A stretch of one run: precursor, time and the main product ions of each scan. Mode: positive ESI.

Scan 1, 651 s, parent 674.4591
-----
156.076:18,
163.113:15,
170.097:11,
186.086:11,
207.133:15,
293.172:25,
294.136:25,
364.259:12,
529.381:26,
591.387:23,
594.466:11,
672.426:14,
672.541:30,
674.459:100
-----

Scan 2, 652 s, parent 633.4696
-----
123.115:2,
142.060:1,
155.069:4,
186.088:1,
200.101:3,
230.113:2,
243.119:2,
259.116:2,
404.718:1,
507.338:1,
508.329:1,
616.399:2,
631.829:1,
633.470:100
-----

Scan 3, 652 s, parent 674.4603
-----
133.088:17,
138.065:15,
215.085:18,
237.113:23,
250.143:18,
293.177:19,
294.133:33,
335.219:15,
337.107:20,
524.834:15,
529.375:18,
671.496:18,
672.541:53,
674.461:100
-----

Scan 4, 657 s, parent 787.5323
-----
184.073:100,
226.159:47,
254.153:30,
272.164:43,
300.153:25,
318.172:70,
346.166:74,
364.178:44,
365.182:34,
614.365:38,
615.376:39,
726.481:57,
727.497:54,
783.581:30
-----

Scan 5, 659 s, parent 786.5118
-----
184.074:6,
282.148:8,
300.163:20,
301.167:5,
318.172:6,
328.151:9,
346.167:20,
347.168:6,
364.177:5,
614.369:6,
674.386:4,
726.494:11,
727.505:9,
786.514:100
-----

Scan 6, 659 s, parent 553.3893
-----
105.070:3,
127.058:4,
147.999:4,
165.090:6,
179.114:3,
213.135:5,
538.475:3,
550.629:4,
551.210:3,
551.368:11,
551.623:4,
551.665:4,
553.391:100
-----

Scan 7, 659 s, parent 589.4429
-----
118.057:4,
240.963:6,
250.176:4,
312.156:3,
365.197:3,
463.304:3,
587.427:5,
587.521:5,
589.445:100
-----

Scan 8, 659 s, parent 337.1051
-----
224.116:5,
293.171:4,
299.676:5,
308.902:4,
319.300:4,
321.319:7,
335.176:10,
335.223:5,
335.260:5,
335.286:5,
337.105:100
-----

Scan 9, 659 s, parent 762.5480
-----
107.083:5,
182.188:4,
184.073:13,
255.150:3,
319.168:3,
323.172:3,
334.266:5,
357.386:4,
420.241:4,
562.619:4,
704.523:5,
705.546:4,
760.580:7,
762.549:100
-----

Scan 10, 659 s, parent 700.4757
-----
184.072:6,
185.073:8,
219.135:7,
228.137:6,
302.140:11,
320.151:21,
321.151:9,
416.210:5,
445.326:5,
528.333:20,
529.337:5,
585.381:6,
640.454:22,
700.477:100
-----

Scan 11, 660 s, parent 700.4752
-----
246.150:5,
256.134:11,
261.110:5,
274.143:12,
292.157:6,
302.136:11,
320.149:29,
321.155:10,
416.204:6,
528.330:18,
529.332:6,
640.449:18,
641.455:8,
700.475:100
-----

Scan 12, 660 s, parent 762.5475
-----
132.101:3,
184.077:12,
202.044:4,
301.161:2,
334.274:5,
364.186:4,
420.235:3,
532.354:2,
592.385:4,
649.568:3,
759.543:4,
760.565:4,
760.612:3,
762.549:100
-----

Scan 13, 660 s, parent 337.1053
-----
124.860:7,
170.108:7,
170.153:7,
256.276:5,
318.665:6,
335.185:5,
335.224:6,
337.107:100
-----

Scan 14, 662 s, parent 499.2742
-----
107.087:5,
109.063:5,
171.011:5,
175.030:6,
181.051:14,
199.058:4,
255.124:10,
256.127:6,
327.259:4,
482.364:4,
499.274:100
-----

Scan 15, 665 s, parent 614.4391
-----
134.988:4,
165.097:4,
255.126:3,
337.097:3,
372.176:5,
390.189:16,
446.251:3,
463.375:4,
502.311:20,
503.322:6,
612.587:5,
614.439:100
-----

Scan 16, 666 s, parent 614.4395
-----
221.073:3,
239.053:3,
316.113:3,
372.176:6,
373.185:4,
390.189:15,
391.192:3,
446.259:5,
502.314:33,
503.315:13,
504.332:4,
558.371:3,
612.465:3,
614.441:100
-----

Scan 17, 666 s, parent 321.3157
-----
121.102:4,
319.131:5,
319.189:4,
319.222:5,
319.265:5,
319.308:12,
321.316:100
-----

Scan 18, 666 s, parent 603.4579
-----
159.092:8,
182.195:7,
186.089:7,
207.065:6,
288.272:7,
411.375:7,
413.783:8,
519.375:6,
600.421:5,
601.324:6,
601.458:13,
601.574:5,
603.460:100
-----

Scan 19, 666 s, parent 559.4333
-----
166.098:9,
215.183:8,
240.129:8,
330.210:9,
477.385:8,
479.827:6,
546.434:8,
557.439:23,
559.435:100
-----

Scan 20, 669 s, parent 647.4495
-----
95.089:2,
311.075:3,
337.106:4,
405.190:5,
423.199:17,
424.200:3,
517.313:3,
518.328:3,
535.324:39,
536.331:11,
537.331:3,
561.393:2,
645.477:5,
647.451:100
-----

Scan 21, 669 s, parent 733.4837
-----
184.075:11,
449.214:12,
509.240:7,
543.317:7,
561.336:12,
592.552:6,
621.356:6,
622.371:8,
673.459:15,
674.460:11,
730.568:7,
731.527:8,
731.602:8,
733.487:100
-----

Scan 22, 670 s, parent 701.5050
-----
184.074:46,
200.138:11,
247.129:10,
274.148:13,
302.138:10,
320.150:13,
376.222:10,
378.275:11,
431.250:14,
459.321:34,
460.313:10,
589.376:23,
590.379:10,
701.506:100
-----

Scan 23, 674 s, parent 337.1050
-----
95.083:6,
139.117:5,
186.136:5,
209.196:6,
289.254:5,
293.182:4,
294.317:4,
303.311:4,
335.176:7,
335.225:7,
335.267:4,
335.332:59,
337.105:100
-----

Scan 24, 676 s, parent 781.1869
-----
184.074:12,
223.063:8,
300.058:12,
301.056:9,
333.171:8,
333.214:9,
337.106:20,
355.075:9,
361.025:13,
371.101:9,
373.100:9,
505.121:9,
777.564:10,
781.191:100
-----

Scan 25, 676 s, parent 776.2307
-----
184.074:33,
297.079:28,
299.061:37,
355.069:96,
356.073:33,
357.073:34,
359.036:40,
371.105:100,
372.101:30,
373.099:41,
389.108:26,
429.096:28,
445.114:33,
776.230:36
-----

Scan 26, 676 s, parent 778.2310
-----
223.060:49,
285.012:48,
299.064:58,
355.069:65,
356.079:49,
357.071:36,
359.033:46,
371.102:100,
373.101:37,
445.114:60,
446.126:51,
447.120:38,
504.114:46,
776.562:72
-----

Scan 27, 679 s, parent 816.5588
-----
184.074:32,
259.100:26,
287.095:35,
305.101:56,
323.113:63,
334.168:22,
362.165:21,
704.417:28,
756.540:19,
758.534:22,
759.508:28,
813.556:42,
814.562:55,
816.556:100
-----

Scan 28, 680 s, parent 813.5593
-----
184.076:38,
207.141:15,
259.100:22,
277.107:16,
287.084:21,
305.103:20,
323.111:15,
362.166:35,
633.552:16,
731.555:15,
753.534:19,
754.548:19,
756.539:63,
813.554:100
-----

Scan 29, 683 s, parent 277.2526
-----
136.095:7,
137.094:8,
149.024:12,
150.130:8,
163.113:7,
169.971:11,
189.145:8,
212.018:6,
250.161:9,
254.059:16,
256.059:13,
275.162:6,
275.242:12,
277.254:100
-----

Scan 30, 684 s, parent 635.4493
-----
278.286:5,
279.179:4,
291.121:4,
409.185:8,
410.177:3,
411.205:7,
467.274:4,
469.336:4,
521.309:8,
522.307:5,
523.326:22,
524.325:8,
633.435:37,
635.451:100
-----

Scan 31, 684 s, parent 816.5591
-----
184.072:14,
231.100:14,
277.109:18,
290.177:10,
295.116:11,
305.101:18,
323.117:31,
324.121:16,
362.160:27,
644.404:17,
756.544:10,
759.506:11,
814.551:28,
816.561:100
-----

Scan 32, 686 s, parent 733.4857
-----
207.103:10,
233.081:6,
235.098:5,
251.093:6,
279.089:32,
297.100:12,
449.216:5,
561.339:16,
621.366:7,
673.466:18,
674.473:10,
730.524:8,
731.528:5,
733.490:100
-----

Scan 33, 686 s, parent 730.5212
-----
207.105:29,
233.084:26,
235.099:29,
251.095:27,
279.089:100,
297.098:49,
449.227:25,
561.343:28,
617.406:27,
618.395:27,
621.363:28,
673.468:78,
674.467:27,
730.523:63
-----

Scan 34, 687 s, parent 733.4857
-----
207.103:9,
235.096:6,
261.078:8,
279.089:37,
297.099:10,
561.345:14,
562.350:7,
618.401:6,
621.363:7,
673.467:21,
674.471:8,
730.526:14,
731.526:7,
733.491:100
-----

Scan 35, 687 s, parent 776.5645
-----
168.075:3,
184.076:5,
195.121:2,
309.197:4,
348.287:7,
494.307:4,
553.394:3,
577.368:4,
596.486:3,
605.489:3,
715.530:3,
772.620:4,
774.526:5,
776.569:100
-----

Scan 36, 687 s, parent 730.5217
-----
187.075:20,
207.102:20,
233.083:24,
251.089:20,
261.077:20,
279.089:100,
297.099:27,
561.341:42,
562.343:30,
621.364:31,
673.467:61,
674.476:29,
728.520:18,
730.524:90
-----

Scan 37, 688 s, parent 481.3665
-----
263.197:5,
478.395:8,
479.223:5,
481.370:100
-----

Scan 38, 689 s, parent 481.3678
-----
238.864:7,
263.199:5,
412.316:5,
479.249:4,
481.370:100
-----

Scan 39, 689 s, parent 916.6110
-----
303.121:9,
314.172:11,
332.188:16,
360.181:13,
378.194:19,
625.224:21,
626.221:9,
745.472:10,
854.579:14,
855.600:10,
856.584:16,
857.604:22,
914.597:92,
916.612:100
-----

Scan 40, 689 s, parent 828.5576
-----
294.284:11,
295.121:15,
302.179:12,
313.181:14,
328.154:16,
334.168:19,
374.160:17,
657.412:10,
712.474:10,
768.536:26,
769.532:10,
770.553:14,
825.569:11,
828.561:100
-----

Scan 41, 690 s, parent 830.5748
-----
256.171:7,
260.166:9,
277.108:8,
288.158:10,
295.118:7,
306.169:8,
334.164:15,
374.161:10,
553.388:8,
592.386:7,
769.541:14,
770.553:22,
828.560:74,
830.574:100
-----

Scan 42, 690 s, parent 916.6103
-----
321.134:10,
332.185:12,
360.189:13,
378.191:15,
493.284:9,
625.223:14,
643.236:9,
745.475:10,
804.483:10,
854.574:8,
856.593:19,
913.642:10,
914.599:56,
916.611:100
-----

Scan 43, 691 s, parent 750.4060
-----
145.102:6,
215.073:7,
217.105:25,
218.106:7,
223.092:7,
229.090:6,
463.242:7,
694.355:8,
709.379:100,
710.386:38,
711.381:51,
712.393:16,
747.505:6,
748.510:11
-----

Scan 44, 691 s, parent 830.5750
-----
288.160:11,
295.118:22,
306.174:10,
334.169:26,
352.178:9,
374.161:13,
656.412:8,
658.427:13,
718.447:9,
768.545:17,
769.535:9,
770.553:21,
828.560:90,
830.575:100
-----

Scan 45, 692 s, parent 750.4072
-----
151.115:7,
184.077:9,
219.058:10,
321.198:8,
647.451:8,
693.349:7,
709.380:100,
710.387:70,
711.378:44,
712.388:27,
713.382:7,
746.540:8,
747.506:30,
748.515:18
-----

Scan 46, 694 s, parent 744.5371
-----
205.088:10,
233.085:11,
251.093:36,
269.104:14,
518.269:9,
630.395:14,
631.403:12,
632.414:15,
633.419:11,
635.381:12,
687.484:13,
709.380:11,
742.525:46,
744.537:100
-----

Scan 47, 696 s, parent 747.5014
-----
205.087:17,
223.096:6,
233.083:10,
251.093:48,
252.096:8,
269.103:10,
575.355:15,
635.379:8,
687.483:17,
688.482:7,
709.379:10,
744.536:13,
745.543:13,
747.503:100
-----

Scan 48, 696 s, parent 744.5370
-----
205.087:37,
233.081:11,
251.092:100,
252.095:15,
269.102:29,
575.356:29,
630.397:15,
632.406:10,
633.419:9,
635.375:21,
687.477:24,
688.484:12,
742.524:48,
744.538:61
-----

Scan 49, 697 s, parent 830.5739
-----
231.099:5,
260.168:8,
277.106:16,
288.159:7,
295.120:11,
334.166:13,
337.124:6,
352.174:7,
538.370:6,
658.433:8,
770.557:17,
771.557:10,
828.558:19,
830.574:100
-----

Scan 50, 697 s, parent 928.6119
-----
255.174:7,
298.178:10,
308.173:9,
326.168:11,
344.187:8,
354.173:12,
372.182:9,
373.179:6,
390.194:10,
785.562:7,
808.575:8,
868.598:7,
926.656:8,
928.612:100
-----

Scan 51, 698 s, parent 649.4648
-----
177.055:6,
193.051:6,
195.068:9,
213.077:33,
423.203:13,
477.319:19,
535.325:21,
536.326:6,
537.344:6,
538.345:6,
589.445:13,
590.449:8,
647.450:70,
649.465:100
-----

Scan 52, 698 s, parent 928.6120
-----
255.213:6,
280.170:6,
326.175:13,
327.181:7,
344.188:13,
354.174:6,
372.183:9,
373.181:8,
390.195:7,
756.467:7,
868.601:10,
869.603:7,
870.621:6,
928.612:100
-----

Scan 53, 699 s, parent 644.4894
-----
177.056:30,
211.059:65,
213.079:35,
391.290:38,
392.272:27,
423.200:87,
475.299:52,
477.322:38,
535.324:100,
536.332:48,
537.335:33,
587.426:26,
642.338:27,
644.484:94
-----

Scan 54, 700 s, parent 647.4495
-----
193.056:3,
211.061:10,
213.078:8,
251.050:3,
337.103:3,
423.197:14,
475.306:7,
535.330:22,
536.327:10,
587.427:4,
589.435:6,
644.492:3,
645.502:4,
647.453:100
-----

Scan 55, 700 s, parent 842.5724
-----
122.099:9,
300.168:13,
318.185:13,
346.166:17,
364.174:9,
587.357:8,
615.382:8,
670.436:10,
730.444:10,
782.554:17,
785.610:9,
839.614:10,
840.608:9,
842.578:100
-----

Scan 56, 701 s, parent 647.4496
-----
165.057:4,
194.129:7,
211.061:16,
363.179:6,
364.182:4,
423.204:5,
475.304:13,
476.306:4,
477.320:4,
535.326:12,
536.325:5,
587.429:6,
645.499:6,
647.451:100
-----

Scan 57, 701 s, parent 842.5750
-----
123.100:4,
300.163:9,
318.172:6,
346.165:28,
347.169:8,
364.175:9,
365.191:10,
670.435:9,
671.425:8,
782.552:14,
783.558:9,
784.570:4,
840.607:5,
842.578:100
-----

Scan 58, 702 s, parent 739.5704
-----
244.131:30,
251.091:34,
262.148:29,
308.154:46,
518.268:29,
570.379:27,
572.392:63,
575.432:36,
630.395:39,
631.391:28,
632.411:100,
684.514:45,
737.508:30,
739.565:53
-----

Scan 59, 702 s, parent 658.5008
-----
225.078:72,
298.263:51,
320.127:55,
419.207:38,
437.203:57,
438.215:45,
523.378:49,
546.412:50,
549.344:50,
601.455:59,
655.367:45,
655.499:39,
656.486:86,
658.493:100
-----

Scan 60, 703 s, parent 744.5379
-----
205.087:12,
233.082:9,
251.092:68,
252.095:8,
269.103:7,
290.141:8,
308.151:18,
572.391:12,
632.409:11,
684.518:17,
685.517:6,
687.473:7,
742.522:11,
744.537:100
-----

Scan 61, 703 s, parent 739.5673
-----
216.137:40,
251.094:34,
251.134:24,
262.145:32,
308.150:100,
551.415:19,
570.362:28,
571.377:19,
572.394:28,
575.426:62,
630.405:35,
684.521:62,
737.493:44,
737.654:23
-----

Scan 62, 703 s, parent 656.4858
-----
121.064:30,
151.079:39,
179.070:32,
197.082:50,
225.075:100,
356.217:33,
432.234:57,
437.220:43,
467.337:66,
489.314:48,
544.363:46,
549.335:84,
601.443:36,
656.485:77
-----

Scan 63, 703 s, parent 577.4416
-----
129.988:8,
201.115:9,
223.097:9,
253.168:6,
521.204:8,
537.246:7,
575.387:22,
577.440:100
-----

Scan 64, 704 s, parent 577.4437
-----
225.065:5,
237.143:4,
253.142:9,
295.193:8,
403.274:5,
519.205:4,
535.231:14,
535.399:4,
537.223:6,
575.375:6,
575.418:13,
577.443:100
-----

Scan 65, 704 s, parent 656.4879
-----
151.078:23,
179.070:32,
197.081:21,
207.067:21,
225.077:100,
377.195:19,
432.238:20,
437.220:25,
467.341:25,
489.326:18,
544.357:40,
546.382:20,
549.340:56,
656.484:87
-----

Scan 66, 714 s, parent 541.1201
-----
147.070:7,
167.037:8,
167.061:8,
282.283:8,
283.051:15,
283.264:8,
285.051:7,
361.030:9,
410.350:8,
445.795:9,
506.093:8,
538.542:9,
539.189:6,
541.119:100
-----

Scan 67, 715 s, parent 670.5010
-----
177.090:12,
193.114:8,
316.120:4,
334.124:7,
429.247:4,
440.206:5,
446.246:17,
447.246:9,
496.263:5,
558.374:29,
559.371:13,
560.407:6,
670.501:100
-----

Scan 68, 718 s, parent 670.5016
-----
207.142:1,
265.173:1,
316.122:2,
334.124:5,
335.129:2,
428.239:2,
446.253:12,
447.253:4,
448.246:1,
558.375:29,
559.378:11,
560.383:4,
560.453:1,
670.501:100
-----

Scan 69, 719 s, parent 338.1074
-----
337.104:100,
337.197:13,
337.274:9,
338.111:15,
338.196:15,
338.342:15
-----

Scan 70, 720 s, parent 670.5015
-----
122.108:2,
179.121:3,
239.095:2,
316.119:2,
334.129:5,
360.216:2,
428.250:3,
446.252:11,
447.254:4,
552.757:2,
558.378:23,
559.385:7,
560.380:3,
670.503:100
-----

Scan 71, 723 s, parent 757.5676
-----
223.064:8,
282.048:8,
285.010:10,
299.063:10,
359.038:9,
371.106:11,
403.252:8,
431.252:9,
515.389:20,
516.374:10,
561.381:8,
583.441:10,
645.447:16,
757.575:100
-----

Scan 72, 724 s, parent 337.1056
-----
126.097:7,
140.114:8,
223.125:8,
240.150:7,
293.171:5,
334.175:6,
335.187:5,
337.107:100
-----

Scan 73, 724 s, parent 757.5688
-----
207.032:7,
223.070:8,
299.068:7,
355.069:10,
371.106:9,
431.248:7,
432.241:17,
515.382:20,
516.391:8,
517.375:6,
543.378:6,
645.448:12,
691.506:7,
757.574:100
-----

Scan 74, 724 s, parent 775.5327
-----
184.077:14,
237.244:6,
254.254:5,
391.287:4,
663.408:13,
664.422:19,
665.427:8,
667.423:5,
719.473:6,
772.562:6,
772.615:6,
773.535:4,
774.018:6,
775.533:100
-----

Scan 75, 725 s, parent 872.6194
-----
305.104:19,
305.182:13,
323.111:24,
324.116:17,
354.902:9,
362.157:12,
374.198:12,
420.213:19,
698.463:11,
763.461:10,
765.509:9,
812.611:13,
870.610:42,
872.622:100
-----

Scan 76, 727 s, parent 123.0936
-----
92.048:35,
106.064:100,
106.960:14,
107.072:54,
108.078:25,
117.057:23,
123.097:55
-----

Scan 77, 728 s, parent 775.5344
-----
185.092:7,
201.129:6,
239.099:9,
249.073:6,
267.088:17,
282.285:9,
551.294:9,
614.569:11,
615.583:7,
663.403:12,
717.523:7,
718.538:6,
719.468:8,
775.532:100
-----

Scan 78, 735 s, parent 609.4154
-----
355.065:3,
606.431:8,
609.419:100
-----

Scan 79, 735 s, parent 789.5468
-----
184.076:7,
189.093:4,
235.103:7,
279.085:14,
376.175:5,
449.215:6,
505.277:6,
674.455:5,
677.420:12,
678.441:10,
785.574:5,
786.582:22,
787.589:17,
789.550:100
-----

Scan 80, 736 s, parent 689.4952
-----
465.244:22,
577.372:39,
578.379:20,
584.511:7,
647.003:6,
687.462:9,
687.515:35,
689.500:100
-----

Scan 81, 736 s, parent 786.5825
-----
122.096:22,
207.105:12,
233.081:9,
235.096:23,
279.087:21,
505.278:9,
535.537:8,
566.326:10,
674.464:30,
675.461:12,
677.428:40,
678.417:12,
784.566:13,
786.587:100
-----

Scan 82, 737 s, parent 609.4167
-----
271.301:1,
369.209:1,
370.211:1,
441.228:3,
524.349:1,
606.271:1,
606.440:1,
607.436:1,
607.696:1,
609.420:100
-----

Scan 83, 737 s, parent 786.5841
-----
205.088:14,
279.089:24,
280.092:15,
353.158:10,
505.282:11,
562.341:19,
617.406:16,
672.446:13,
674.475:14,
677.429:30,
729.530:17,
730.522:13,
784.568:34,
786.592:100
-----

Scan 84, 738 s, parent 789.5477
-----
207.102:3,
235.099:7,
279.089:24,
280.090:4,
297.100:6,
617.405:11,
674.467:4,
677.429:8,
678.434:4,
729.533:11,
730.539:7,
786.587:11,
787.591:10,
789.554:100
-----

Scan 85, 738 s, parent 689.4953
-----
185.136:7,
207.106:6,
403.231:8,
465.248:20,
466.261:9,
467.258:10,
533.387:8,
577.376:20,
578.384:7,
579.384:14,
686.440:17,
687.479:9,
687.645:6,
689.501:100
-----

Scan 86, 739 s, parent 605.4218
-----
242.962:61,
284.937:25,
316.732:39,
369.206:48,
395.137:40,
401.229:25,
441.237:29,
563.333:48,
602.464:26,
603.409:46,
603.463:61,
605.420:100
-----

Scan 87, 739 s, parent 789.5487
-----
207.102:6,
233.080:4,
235.098:5,
279.087:33,
280.090:5,
297.098:9,
617.404:10,
618.408:4,
677.424:11,
729.531:14,
730.533:7,
786.586:8,
787.590:8,
789.551:100
-----

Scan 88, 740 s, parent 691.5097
-----
241.078:2,
353.118:2,
449.251:5,
465.252:8,
467.256:2,
523.337:4,
577.370:6,
578.375:7,
579.387:21,
580.393:6,
688.524:2,
689.500:28,
691.511:100
-----

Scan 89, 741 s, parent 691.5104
-----
124.048:3,
281.070:3,
449.251:3,
465.247:8,
466.249:3,
467.260:12,
468.268:5,
577.369:10,
578.369:4,
579.388:25,
580.393:12,
581.397:3,
689.500:25,
691.512:100
-----

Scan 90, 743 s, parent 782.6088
-----
235.096:40,
279.089:69,
280.101:40,
297.100:64,
353.160:43,
354.161:39,
483.288:34,
560.330:38,
595.422:43,
672.457:47,
674.459:100,
675.474:49,
779.497:48,
782.613:63
-----

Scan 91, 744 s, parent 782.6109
-----
122.098:68,
207.106:50,
233.083:58,
235.103:91,
279.083:100,
297.097:56,
419.255:48,
465.282:58,
562.336:64,
595.424:77,
617.385:58,
672.449:56,
673.461:64,
674.457:85
-----

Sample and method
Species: Tunicata
Mass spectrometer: Bruker Maxis qTOF
Preparation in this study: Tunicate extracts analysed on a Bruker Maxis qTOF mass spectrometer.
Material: tunicate extract
Method: Bruker Maxis qTOF
Setting: South Africa marine collection
Title: South African Tunicate Collection
Keywords: Tunicates
